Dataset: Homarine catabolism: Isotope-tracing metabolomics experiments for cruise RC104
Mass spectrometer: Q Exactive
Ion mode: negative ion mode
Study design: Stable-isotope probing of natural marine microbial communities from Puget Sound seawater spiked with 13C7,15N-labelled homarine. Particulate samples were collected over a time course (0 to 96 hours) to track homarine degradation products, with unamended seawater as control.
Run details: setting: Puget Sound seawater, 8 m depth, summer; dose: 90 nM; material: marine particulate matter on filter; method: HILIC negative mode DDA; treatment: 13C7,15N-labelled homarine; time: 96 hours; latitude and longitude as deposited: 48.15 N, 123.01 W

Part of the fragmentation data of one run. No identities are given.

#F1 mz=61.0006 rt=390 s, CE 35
60.9918,1.000

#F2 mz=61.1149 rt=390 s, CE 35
60.9918,1.000

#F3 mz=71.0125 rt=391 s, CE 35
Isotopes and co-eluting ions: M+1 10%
71.0126,1.000
63.3031,0.081
55.8690,0.067
55.6113,0.079
52.9073,0.081

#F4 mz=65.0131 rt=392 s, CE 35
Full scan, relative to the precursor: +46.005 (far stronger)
65.0132,1.000
63.2229,0.012
54.8925,0.010
54.4349,0.011
51.2834,0.011
50.1307,0.011

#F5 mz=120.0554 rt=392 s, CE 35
120.0556,1.000
106.3638,0.053
81.5856,0.050
75.8032,0.058
75.7782,0.051
72.5993,0.053
72.5848,0.051
72.5780,0.043
72.5267,0.048
69.5490,0.047
65.6717,0.052
63.7689,0.044
63.6175,0.042
59.8609,0.044
53.6078,0.044
53.2412,0.043

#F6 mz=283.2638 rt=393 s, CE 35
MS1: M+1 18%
283.2640,1.000
189.1026,0.008

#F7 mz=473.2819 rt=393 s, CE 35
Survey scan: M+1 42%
473.2824,1.000
457.2520,0.035
433.3066,0.009
379.4007,0.008
329.6828,0.008
205.1592,0.062
153.0258,0.008
127.1660,0.008
125.1136,0.010
55.9102,0.008
52.0399,0.008

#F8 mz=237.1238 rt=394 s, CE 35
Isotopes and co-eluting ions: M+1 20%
237.1242,1.000
193.1337,0.061
179.1066,0.008
157.0121,0.008
156.1337,0.006
152.0013,0.069
150.1277,0.014
124.0755,0.006
95.1052,0.005
81.9692,0.006
76.9205,0.006
73.0425,0.005
72.9741,0.005
70.0703,0.006
69.9467,0.006
61.9872,0.009

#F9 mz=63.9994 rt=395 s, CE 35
63.9994,1.000
57.0150,0.023
53.0277,0.024

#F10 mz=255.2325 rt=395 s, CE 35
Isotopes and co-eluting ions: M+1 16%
255.2328,1.000

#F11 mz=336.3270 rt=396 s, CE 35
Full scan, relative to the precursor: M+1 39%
336.3271,1.000
209.9713,0.027
152.1311,0.023
148.8246,0.025
140.9579,0.027
75.9350,0.022
63.9066,0.021
58.0285,0.036

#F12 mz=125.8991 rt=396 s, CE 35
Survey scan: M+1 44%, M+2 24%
125.8987,1.000
94.3955,0.025
90.0679,0.021
87.9013,0.021
75.8222,0.020
72.6623,0.029
69.4763,0.021
62.0956,0.023
53.1845,0.023
53.1830,0.020
53.1574,0.021
50.0973,0.021

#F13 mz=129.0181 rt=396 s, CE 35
85.0283,0.744
74.0312,0.696
63.9398,1.000
57.0333,0.701

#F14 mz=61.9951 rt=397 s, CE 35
61.9951,0.257
61.9871,1.000
60.9919,0.005

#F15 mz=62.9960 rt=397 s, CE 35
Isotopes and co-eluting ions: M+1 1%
62.9961,1.000
60.9919,0.006

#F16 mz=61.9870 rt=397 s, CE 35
61.9951,0.249
61.9871,1.000

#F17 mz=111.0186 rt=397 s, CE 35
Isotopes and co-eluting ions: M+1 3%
111.0187,1.000
83.0124,0.013
82.0227,0.011
70.9435,0.008
58.0286,0.014

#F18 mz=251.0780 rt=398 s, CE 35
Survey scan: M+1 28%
251.0785,0.617
223.0685,0.046
207.1133,0.037
166.0533,0.105
161.0458,0.106
156.0264,0.026
135.0302,1.000
119.0489,0.060
88.0392,0.021
87.0552,0.247
61.9870,0.083

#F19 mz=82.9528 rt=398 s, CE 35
82.9529,1.000
66.9580,0.050

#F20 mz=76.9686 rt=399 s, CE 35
76.9688,1.000
59.9841,0.026
59.9660,0.036

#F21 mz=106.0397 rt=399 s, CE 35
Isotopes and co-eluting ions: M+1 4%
106.0398,1.000
65.0133,0.145
64.0180,0.110
63.9318,0.005
59.9953,0.043

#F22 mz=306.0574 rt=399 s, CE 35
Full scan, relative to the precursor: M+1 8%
189.8623,0.011
173.9467,0.012
166.0536,0.024
143.0448,0.012
94.9796,0.047
75.0534,0.011
61.9871,1.000

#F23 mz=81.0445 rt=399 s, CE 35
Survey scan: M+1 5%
81.0445,1.000
65.0133,0.174
64.0180,0.048

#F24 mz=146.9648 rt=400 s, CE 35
119.0237,0.042
108.8985,0.025
84.9919,0.025
61.9871,1.000
59.0126,0.023
58.9803,0.022

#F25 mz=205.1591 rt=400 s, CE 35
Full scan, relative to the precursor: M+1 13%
205.1591,1.000
189.1275,0.008
166.0535,0.039
125.8985,0.007
59.9840,0.010
56.9945,0.037

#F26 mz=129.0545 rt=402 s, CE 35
129.0546,1.000
85.0283,0.760
83.0490,0.594
62.0879,0.593
57.0335,0.637

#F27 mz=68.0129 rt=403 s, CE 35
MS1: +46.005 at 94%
68.0129,1.000
65.9972,0.037
53.0102,0.025
52.6409,0.028
50.0024,0.330

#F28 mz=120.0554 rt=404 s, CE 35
120.0555,1.000
103.9189,0.089
90.0228,0.059
88.9381,0.060
72.0521,0.054

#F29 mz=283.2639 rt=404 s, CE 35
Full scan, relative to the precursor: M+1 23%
283.2641,1.000
219.9869,0.007
189.1026,0.026

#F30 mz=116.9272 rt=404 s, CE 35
116.9273,1.000
99.9245,0.219
98.9200,0.007
90.0085,0.029
75.8752,0.009
73.0282,0.028
71.0490,0.050
54.0784,0.007

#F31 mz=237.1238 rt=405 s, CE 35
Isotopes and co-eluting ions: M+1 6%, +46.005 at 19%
237.1241,1.000
197.0055,0.013
193.1338,0.065
193.1243,0.009
179.0974,0.008
178.1219,0.006
157.0122,0.081
152.0013,0.172
150.1278,0.012
135.0299,0.006
127.0863,0.009
106.9794,0.016
79.9561,0.012
78.9577,0.010
73.0478,0.006
73.0315,0.007
72.9868,0.006
61.9872,0.009

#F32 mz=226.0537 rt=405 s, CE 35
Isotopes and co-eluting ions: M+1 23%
226.0539,0.554
218.0412,0.168
185.1210,0.034
156.0115,1.000
141.0004,0.293
93.0445,0.092
92.0492,0.109
61.9871,0.117
57.0333,0.962

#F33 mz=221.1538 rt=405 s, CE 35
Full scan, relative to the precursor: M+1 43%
221.1541,1.000
219.2789,0.026
219.0035,0.026
208.9826,0.020
207.1380,0.014
181.0264,0.018
164.9926,0.025
164.0831,0.008
146.9819,0.015
137.8643,0.008
127.0754,0.014
124.9996,0.016
120.9661,0.016
118.9504,0.008
102.9557,0.007
96.9588,0.026
79.9561,0.018
78.9577,0.089

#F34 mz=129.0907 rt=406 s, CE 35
129.0909,1.000
111.0438,0.198
85.0645,0.154
65.0287,0.160
59.0125,0.164

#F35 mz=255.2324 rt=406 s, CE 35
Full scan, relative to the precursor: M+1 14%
255.2327,1.000
157.0123,0.006

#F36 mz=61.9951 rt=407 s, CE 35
61.9952,0.294
61.9871,1.000
60.9919,0.005

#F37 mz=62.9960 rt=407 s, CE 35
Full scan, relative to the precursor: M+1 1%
62.9961,1.000
60.9919,0.006

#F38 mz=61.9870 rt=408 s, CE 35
61.9951,0.281
61.9871,1.000

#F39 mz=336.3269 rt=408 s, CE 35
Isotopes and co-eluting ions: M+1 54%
336.3271,1.000
232.9380,0.030
218.2389,0.067
218.2255,0.080
215.7461,0.027
173.9828,0.047
157.0120,0.068
145.8342,0.027
58.0286,0.057

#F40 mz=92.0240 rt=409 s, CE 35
92.0241,1.000
65.0133,0.852
50.0024,0.062

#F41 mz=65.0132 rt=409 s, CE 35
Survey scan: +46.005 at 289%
65.0133,1.000
55.3801,0.010

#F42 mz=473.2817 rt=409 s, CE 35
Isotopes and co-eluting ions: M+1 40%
473.2825,1.000
457.2519,0.038
455.9425,0.010
438.0980,0.009
436.2066,0.010
334.3553,0.011
316.1825,0.010
272.0425,0.008
260.8058,0.009
226.9209,0.011
205.1592,0.066
158.9594,0.009
146.8913,0.009
125.9636,0.009
106.0175,0.012

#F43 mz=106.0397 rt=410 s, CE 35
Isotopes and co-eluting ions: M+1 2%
106.0399,1.000
79.0288,0.006
65.0133,0.135
64.0181,0.099
59.9953,0.026

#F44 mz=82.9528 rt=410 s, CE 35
82.9529,1.000
66.9580,0.053

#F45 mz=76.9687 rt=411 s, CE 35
76.9688,1.000
59.9840,0.037
59.9661,0.035

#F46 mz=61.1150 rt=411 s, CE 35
60.9918,1.000

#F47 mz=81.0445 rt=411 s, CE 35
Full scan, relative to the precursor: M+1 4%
81.0445,1.000
65.0133,0.179
64.0180,0.056
59.0669,0.005

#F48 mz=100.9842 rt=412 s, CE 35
86.9712,0.124
84.9499,0.142
74.9925,0.212
60.9919,0.504
56.9946,1.000

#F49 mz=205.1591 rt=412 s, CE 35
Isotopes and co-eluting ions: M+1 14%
205.1591,1.000
189.1278,0.007
166.0534,0.032
59.9840,0.007
56.9945,0.035

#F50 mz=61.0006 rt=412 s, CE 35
60.9918,1.000

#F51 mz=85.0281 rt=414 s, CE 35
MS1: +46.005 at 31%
85.0282,1.000
79.0370,0.048
68.9550,0.401
63.9151,0.045

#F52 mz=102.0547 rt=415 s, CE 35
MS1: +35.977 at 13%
102.0548,1.000
73.0282,0.722
71.0511,0.037
63.9318,0.037
61.9871,0.117

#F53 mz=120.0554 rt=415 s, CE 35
120.0555,1.000
107.9271,0.028
103.9190,0.036
86.9125,0.030
79.9560,0.038
79.0288,0.035
61.9872,0.035
58.9298,0.027
57.9888,0.026

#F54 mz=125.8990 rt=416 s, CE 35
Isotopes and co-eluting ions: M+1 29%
125.8988,1.000
123.6649,0.036
75.7797,0.028
63.5240,0.027
61.1163,0.026
52.4050,0.025

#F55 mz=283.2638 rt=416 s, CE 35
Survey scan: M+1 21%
283.2641,1.000
207.1129,0.006
195.0763,0.006
189.1027,0.058
159.0918,0.005
149.1075,0.014

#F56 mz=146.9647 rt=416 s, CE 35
119.0237,0.035
105.0445,0.023
79.0290,0.015
61.9871,1.000
61.0254,0.016

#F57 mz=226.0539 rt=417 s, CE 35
226.0538,0.592
199.1129,0.028
156.0115,0.988
153.8740,0.029
141.0004,0.230
133.0811,0.027
129.1019,0.029
99.0430,0.026
93.0446,0.271
92.0493,0.066
64.9690,0.032
63.9611,0.054
61.9871,0.086
57.0333,1.000

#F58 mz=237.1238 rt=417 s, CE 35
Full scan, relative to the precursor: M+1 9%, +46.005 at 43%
237.1240,1.000
222.1255,0.015
222.1145,0.010
197.0051,0.042
193.1338,0.057
159.8194,0.007
157.0122,0.233
152.0013,0.245
150.1279,0.012
134.0222,0.009
106.9795,0.012
96.0935,0.009
79.9562,0.009
61.9870,0.007
58.9537,0.006

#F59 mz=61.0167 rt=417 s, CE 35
60.9918,1.000

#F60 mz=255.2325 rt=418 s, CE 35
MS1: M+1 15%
255.2328,1.000
175.0104,0.006
157.0123,0.010

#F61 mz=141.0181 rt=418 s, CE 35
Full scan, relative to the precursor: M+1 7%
141.0190,0.290
97.0282,0.695
96.9588,0.653
93.0334,0.063
80.0301,0.051
74.9926,1.000
71.9800,0.054
69.0333,0.625
63.9612,0.282

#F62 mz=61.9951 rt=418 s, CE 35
61.9951,0.308
61.9871,1.000
60.9919,0.006

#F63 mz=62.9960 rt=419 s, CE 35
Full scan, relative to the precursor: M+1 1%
62.9961,1.000

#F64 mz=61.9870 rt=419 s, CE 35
61.9952,0.306
61.9871,1.000
60.9919,0.005

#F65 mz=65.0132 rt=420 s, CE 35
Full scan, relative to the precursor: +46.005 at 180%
65.0132,1.000
54.0347,0.008
52.9700,0.008

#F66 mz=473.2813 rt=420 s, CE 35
473.2822,1.000
457.2513,0.037
218.7937,0.049
213.2066,0.012
205.1589,0.073
192.8036,0.012
186.9370,0.012
101.8798,0.011
84.9350,0.010
75.8952,0.010
54.9246,0.009

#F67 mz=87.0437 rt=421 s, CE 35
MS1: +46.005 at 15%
87.0439,1.000
75.8779,0.027
64.0349,0.029
57.0076,0.025
55.9627,0.025

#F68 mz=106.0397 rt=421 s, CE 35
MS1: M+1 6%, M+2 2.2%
106.0398,1.000
79.0289,0.007
65.0133,0.141
64.0180,0.107
59.9953,0.034

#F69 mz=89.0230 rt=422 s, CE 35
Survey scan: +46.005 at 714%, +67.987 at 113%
89.0231,1.000
82.8798,0.015
81.8685,0.017
71.0126,0.042
59.0126,0.030

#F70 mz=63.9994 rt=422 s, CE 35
63.9994,0.205
63.9914,1.000
63.9612,0.027
62.9962,0.006

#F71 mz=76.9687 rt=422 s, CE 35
76.9688,1.000
59.9840,0.034
59.9661,0.028

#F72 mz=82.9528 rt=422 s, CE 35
82.9529,1.000
66.9580,0.049

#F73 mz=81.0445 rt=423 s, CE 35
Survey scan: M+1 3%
81.0446,1.000
65.0133,0.191
64.0180,0.068
62.9793,0.006

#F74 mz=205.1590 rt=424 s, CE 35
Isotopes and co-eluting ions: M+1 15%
205.1591,1.000
189.1280,0.007
166.0535,0.045
125.8986,0.007
72.9685,0.005
59.9840,0.011
56.9945,0.031
